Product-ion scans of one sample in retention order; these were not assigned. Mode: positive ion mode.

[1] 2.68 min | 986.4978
581.243|13,
582.244|2,
637.305|100,
638.309|13,
639.313|2,
654.331|21,
655.333|2,
659.288|26,
660.289|5,
675.256|3,
676.263|2,
682.363|87,
683.363|10,
972.484|2,
974.960|30,
975.462|10,
986.496|5

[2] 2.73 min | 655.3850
337.025|3,
393.087|4,
394.091|3,
470.122|2,
525.181|7,
526.184|15,
581.243|16,
582.245|57,
636.267|2,
637.306|11,
638.307|100,
639.322|2,
639.958|4

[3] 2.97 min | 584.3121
131.085|3,
159.080|25,
175.016|5,
231.079|6,
253.125|4,
294.315|11,
312.328|4,
448.320|4,
466.329|30,
483.195|13,
539.255|96,
584.313|100

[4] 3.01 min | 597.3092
59.062|8,
159.078|2,
184.073|7,
455.134|5,
483.197|3,
521.374|8,
522.350|4,
537.277|5,
538.387|5,
539.255|18,
539.389|100,
597.310|42

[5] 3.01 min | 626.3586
88.112|31,
184.071|2,
219.176|3,
283.261|1,
341.263|2,
455.131|5,
479.300|2,
521.376|3,
537.283|5,
538.384|5,
539.255|7,
539.389|23,
539.419|3,
597.178|6,
597.220|3,
597.264|2,
597.307|45,
597.450|18,
597.644|2,
598.036|3,
609.405|4,
626.360|100

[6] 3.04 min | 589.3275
59.063|50,
119.085|5,
133.066|3,
263.128|11,
307.117|2,
397.200|6,
411.178|3,
531.273|82,
554.259|4,
576.332|22,
589.327|100

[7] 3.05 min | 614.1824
397.199|5,
411.184|3,
531.272|41,
554.258|9,
555.168|12,
576.332|14,
576.411|2,
589.326|100,
589.369|3,
589.434|2,
614.182|75

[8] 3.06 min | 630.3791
100.113|13,
119.085|13,
133.066|2,
161.137|2,
243.104|2,
263.129|6,
307.114|2,
397.198|9,
411.178|2,
411.205|2,
531.271|62,
559.165|13,
573.333|2,
614.180|4,
618.179|81,
618.302|2,
618.372|68,
630.379|100

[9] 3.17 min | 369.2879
235.245|1,
253.252|11,
271.264|3,
327.289|57,
345.301|22,
351.309|3,
362.327|3,
369.288|100

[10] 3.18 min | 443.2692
149.023|43,
167.034|6,
279.162|7,
309.209|4,
323.226|21,
327.223|30,
327.292|6,
341.236|100,
345.231|29,
345.299|2,
350.310|7,
359.247|59,
369.289|26,
383.248|29,
383.284|6,
391.283|14,
401.255|16,
401.297|4,
443.268|47

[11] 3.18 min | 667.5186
146.983|3,
309.212|2,
323.225|3,
327.221|11,
341.237|16,
345.230|9,
359.245|10,
369.337|6,
383.240|3,
401.253|2,
515.310|38,
574.384|82,
607.497|22,
625.510|3,
667.517|100

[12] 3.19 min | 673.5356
327.220|10,
329.243|100,
341.234|11,
345.232|10,
359.247|7,
367.280|13,
389.264|5,
515.310|5,
574.380|14,
607.496|8,
614.182|2,
631.510|3,
667.516|68,
673.535|46

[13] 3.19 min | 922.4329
367.282|52,
521.138|2,
594.169|3,
638.155|6,
651.543|2,
656.169|59,
711.569|3,
922.430|100

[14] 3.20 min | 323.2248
56.967|21,
127.089|24,
182.928|3,
240.152|4,
267.199|4,
281.168|24,
281.192|4,
302.169|4,
302.250|12,
302.301|25,
323.225|100

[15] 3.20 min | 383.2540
323.227|10,
341.237|93,
341.269|4,
355.249|2,
359.248|61,
373.267|4,
377.261|3,
383.255|100

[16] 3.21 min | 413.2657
219.143|1,
276.262|1,
301.140|4,
301.157|1,
302.295|1,
323.220|2,
323.231|1,
340.158|1,
341.236|32,
355.253|1,
359.246|21,
364.250|1,
373.253|1,
377.251|2,
377.282|1,
382.265|1,
383.255|29,
383.332|24,
396.263|1,
401.257|2,
401.295|4,
413.268|100

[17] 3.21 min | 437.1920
301.140|8,
341.239|17,
353.314|3,
359.249|10,
383.257|9,
383.334|9,
401.294|5,
413.265|100,
413.301|7,
413.324|6,
437.195|29

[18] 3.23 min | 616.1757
203.143|2,
219.174|42,
498.152|1,
557.164|9,
580.372|1,
597.397|11,
616.177|100

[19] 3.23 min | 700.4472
356.294|3,
498.151|4,
517.385|2,
557.162|20,
597.405|3,
616.176|100,
616.347|3,
641.379|3,
659.288|7,
676.232|6,
700.451|10

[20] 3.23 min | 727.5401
309.210|2,
327.222|5,
341.237|4,
345.230|4,
359.246|3,
383.253|6,
443.267|20,
607.495|9,
616.180|3,
667.519|93,
685.530|3,
719.562|100,
727.539|9

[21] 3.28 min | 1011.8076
602.355|15,
635.491|2,
653.503|3,
667.518|82,
685.528|2,
727.540|12,
951.792|2,
1011.810|100

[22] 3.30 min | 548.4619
119.086|20,
133.064|4,
251.201|4,
263.128|6,
279.232|6,
367.282|100,
397.202|7,
411.179|4,
488.241|3,
531.274|49,
531.440|6,
548.461|7

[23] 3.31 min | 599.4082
204.147|2,
219.175|77,
220.178|90,
221.181|35,
279.231|3,
397.210|2,
526.312|2,
531.272|17,
531.440|2,
548.364|5,
548.463|2,
582.378|12,
599.408|100

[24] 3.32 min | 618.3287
88.115|1,
219.175|6,
220.178|7,
221.181|3,
499.159|1,
500.157|1,
545.172|1,
557.160|1,
558.160|1,
558.318|1,
559.173|7,
582.384|1,
599.320|1,
599.407|13,
599.465|3,
601.346|1,
616.353|1,
618.332|100

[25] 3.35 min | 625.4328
369.338|4,
515.311|53,
574.384|100,
625.433|55

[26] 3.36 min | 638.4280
59.062|20,
165.032|6,
166.041|3,
184.075|12,
241.064|4,
297.125|5,
338.027|4,
353.185|19,
354.192|15,
393.085|7,
394.087|4,
515.307|9,
525.220|7,
526.225|11,
574.380|31,
581.290|4,
582.246|5,
582.283|45,
621.307|4,
625.304|3,
625.431|100,
638.422|85

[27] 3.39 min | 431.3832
228.196|4,
244.189|3,
301.141|6,
413.266|100,
431.385|23

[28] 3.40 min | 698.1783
184.074|21,
521.141|7,
534.392|12,
552.401|100,
594.167|5,
626.154|3,
638.161|3,
638.308|14,
656.169|52,
698.178|23

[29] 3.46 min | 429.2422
59.063|5,
88.113|4,
142.084|1,
149.023|14,
154.077|4,
159.030|1,
165.087|2,
173.052|5,
177.012|4,
177.045|4,
178.976|1,
195.018|16,
195.055|9,
205.084|2,
219.056|24,
237.025|3,
237.058|2,
237.074|1,
279.094|46,
279.189|4,
383.336|6,
429.242|100

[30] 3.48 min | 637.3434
353.189|3,
557.162|20,
581.237|2,
581.276|4,
616.175|100,
637.345|22

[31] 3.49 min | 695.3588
59.063|9,
353.188|1,
541.338|1,
580.536|4,
581.253|1,
581.281|2,
616.169|1,
637.303|3,
637.340|11,
665.355|1,
682.362|38,
695.358|100

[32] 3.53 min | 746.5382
133.064|1,
149.029|1,
177.091|21,
184.071|2,
221.117|1,
309.168|1,
356.292|2,
413.264|11,
425.321|2,
478.223|1,
478.247|1,
478.356|4,
478.389|28,
547.306|2,
547.335|1,
617.173|2,
686.259|1,
729.320|3,
746.539|100

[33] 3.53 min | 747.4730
163.111|7,
177.091|50,
178.095|7,
184.070|8,
276.096|11,
294.108|8,
356.294|11,
356.350|8,
357.292|5,
382.136|8,
413.266|40,
438.207|8,
478.389|22,
506.192|43,
547.320|7,
562.253|48,
600.304|8,
618.316|100,
674.381|40,
687.256|9,
730.444|15,
747.470|66

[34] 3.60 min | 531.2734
119.086|56,
133.064|18,
135.080|2,
149.023|30,
167.033|3,
199.109|1,
209.087|2,
235.148|4,
243.099|5,
263.133|2,
277.112|2,
279.160|7,
307.113|6,
310.312|2,
391.286|40,
397.199|15,
411.184|6,
436.342|67,
531.273|100

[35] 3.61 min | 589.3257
59.063|29,
119.087|5,
235.148|2,
263.130|3,
397.202|11,
411.183|6,
531.274|100,
559.469|6,
576.330|52,
576.381|4,
576.436|5,
576.484|3,
589.327|84

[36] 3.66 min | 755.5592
126.022|5,
319.243|3,
332.293|5,
337.253|7,
355.263|6,
365.136|3,
415.302|3,
462.268|28,
480.278|100,
498.288|51,
738.533|33,
755.560|40

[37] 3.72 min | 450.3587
59.062|35,
60.065|5,
60.081|7,
149.023|3,
151.096|4,
267.268|18,
285.279|4,
341.305|100,
347.315|14,
359.315|42,
376.334|2,
376.346|6,
391.285|2,
433.385|6

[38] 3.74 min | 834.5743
219.174|4,
336.190|3,
470.225|2,
526.293|2,
541.157|3,
554.359|2,
576.271|9,
597.219|9,
632.334|8,
653.282|25,
660.397|6,
670.313|3,
688.396|8,
705.417|2,
716.469|2,
761.389|2,
761.483|15,
772.526|3,
817.546|100,
834.576|32

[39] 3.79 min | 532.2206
119.084|2,
147.020|10,
147.117|3,
149.023|36,
159.018|2,
165.032|9,
167.033|4,
209.089|2,
210.993|3,
229.002|5,
279.161|9,
305.032|4,
335.175|4,
361.099|9,
371.242|3,
391.284|54,
413.288|8,
417.160|90,
436.278|3,
436.341|70,
532.221|100

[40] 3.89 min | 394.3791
59.062|100,
149.024|8,
150.027|14,
151.028|13,
152.030|4,
152.040|3,
167.035|2,
168.039|2,
195.123|6,
310.312|2,
311.119|3,
349.329|3,
358.307|24,
374.283|15,
377.328|10,
394.379|24

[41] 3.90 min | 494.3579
102.129|6,
103.132|3,
151.027|5,
195.119|3,
229.002|3,
322.345|27,
340.357|11,
358.310|5,
374.282|6,
374.309|3,
392.285|12,
394.204|3,
394.295|13,
394.381|17,
434.289|27,
435.170|4,
435.307|7,
451.315|3,
476.353|13,
477.213|9,
477.470|3,
494.359|100

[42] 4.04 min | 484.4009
165.030|8,
183.042|15,
215.083|4,
217.144|2,
229.001|29,
333.315|4,
379.110|8,
415.273|3,
417.154|4,
435.170|66,
439.326|2,
439.344|13,
449.436|3,
456.359|6,
459.387|4,
467.320|17,
467.359|2,
477.219|45,
477.253|3,
477.299|4,
477.408|7,
484.403|100

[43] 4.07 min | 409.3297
57.072|3,
71.087|3,
113.134|2,
149.023|100,
150.026|45,
167.034|15,
168.037|7,
279.158|5,
280.162|9,
392.287|57,
409.328|50

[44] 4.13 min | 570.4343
133.064|10,
133.090|2,
177.091|83,
292.983|5,
313.138|2,
341.092|16,
358.305|21,
371.213|13,
570.436|100

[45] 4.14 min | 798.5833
149.023|20,
167.033|7,
261.148|2,
279.158|8,
391.284|100,
570.436|3,
798.575|15

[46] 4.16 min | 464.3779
74.097|21,
171.137|4,
223.064|2,
256.264|11,
299.061|5,
309.224|4,
326.246|2,
326.341|100,
355.067|7,
446.373|4,
464.376|32

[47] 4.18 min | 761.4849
179.106|4,
184.073|29,
185.075|3,
219.174|87,
326.342|3,
371.311|2,
391.285|5,
406.362|2,
414.267|2,
436.343|8,
562.419|6,
563.473|3,
580.432|61,
580.530|2,
614.196|4,
688.395|4,
701.409|9,
743.547|4,
744.361|2,
744.459|12,
759.121|2,
761.482|100

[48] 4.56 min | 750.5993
360.323|53,
413.266|100,
697.660|3,
750.598|18

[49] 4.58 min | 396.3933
59.063|100,
321.317|3,
338.342|16,
351.346|3,
396.395|24

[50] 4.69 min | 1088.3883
453.122|3,
467.243|5,
468.246|5,
509.186|9,
565.247|4,
616.177|100,
621.309|48,
643.292|6,
644.294|5,
666.368|17,
676.234|3,
1088.388|43

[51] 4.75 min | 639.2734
223.052|7,
224.055|4,
271.206|6,
272.210|6,
279.115|8,
280.119|7,
335.178|9,
336.181|11,
453.123|10,
454.127|13,
509.185|24,
510.188|37,
565.248|13,
566.250|45,
620.326|3,
621.310|15,
622.311|100,
623.361|7,
623.772|4,
623.939|8,
624.135|6,
624.322|5

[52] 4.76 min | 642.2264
223.052|3,
224.055|3,
225.058|3,
272.207|2,
280.116|3,
281.120|3,
336.180|2,
337.183|3,
338.187|3,
454.129|2,
455.127|6,
456.130|8,
510.187|4,
511.191|16,
512.192|30,
513.197|10,
567.252|7,
568.256|18,
569.259|10,
623.313|6,
624.319|85,
625.322|100

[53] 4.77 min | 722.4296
102.129|23,
509.185|6,
565.249|4,
621.311|77,
625.322|6,
722.429|100

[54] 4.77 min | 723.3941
102.128|37,
103.132|8,
335.176|2,
433.154|3,
453.125|2,
509.186|10,
510.188|4,
565.246|7,
566.253|4,
621.309|100,
622.314|97

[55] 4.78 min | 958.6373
338.342|3,
509.185|8,
565.249|9,
621.311|100,
622.314|16,
723.431|22,
958.645|47

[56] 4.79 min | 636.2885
265.104|9,
271.206|11,
337.157|13,
362.251|5,
509.186|20,
556.441|10,
565.243|6,
619.296|75,
619.460|9,
621.310|100

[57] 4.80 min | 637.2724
335.177|3,
453.122|2,
509.185|12,
565.249|13,
621.310|100

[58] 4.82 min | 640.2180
223.052|2,
336.181|2,
454.126|3,
455.129|3,
509.185|3,
510.190|9,
511.193|17,
566.252|4,
567.255|15,
622.315|8,
623.317|100

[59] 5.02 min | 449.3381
59.063|100,
149.022|41,
167.033|5,
275.164|2,
279.159|8,
391.282|50,
413.263|28,
419.310|4,
419.319|3,
419.394|4,
436.339|36,
449.336|34

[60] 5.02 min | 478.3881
88.076|4,
88.113|72,
156.138|3,
174.149|7,
325.310|17,
458.422|100,
478.389|23

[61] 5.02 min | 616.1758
174.145|1,
325.311|3,
458.420|16,
478.392|8,
498.145|1,
557.164|13,
614.229|1,
616.178|100

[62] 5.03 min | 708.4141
88.113|26,
453.121|2,
509.185|7,
509.202|3,
565.245|10,
621.311|43,
626.406|2,
638.342|7,
643.292|100,
643.479|3,
708.415|87

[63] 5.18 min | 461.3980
174.148|6,
177.091|5,
325.310|16,
429.373|12,
458.420|100,
461.398|37

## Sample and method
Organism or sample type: Mus musculus
Time: 10 months
Treatment: maternal Mediterranean diet plus BPA
Material: plasma
Data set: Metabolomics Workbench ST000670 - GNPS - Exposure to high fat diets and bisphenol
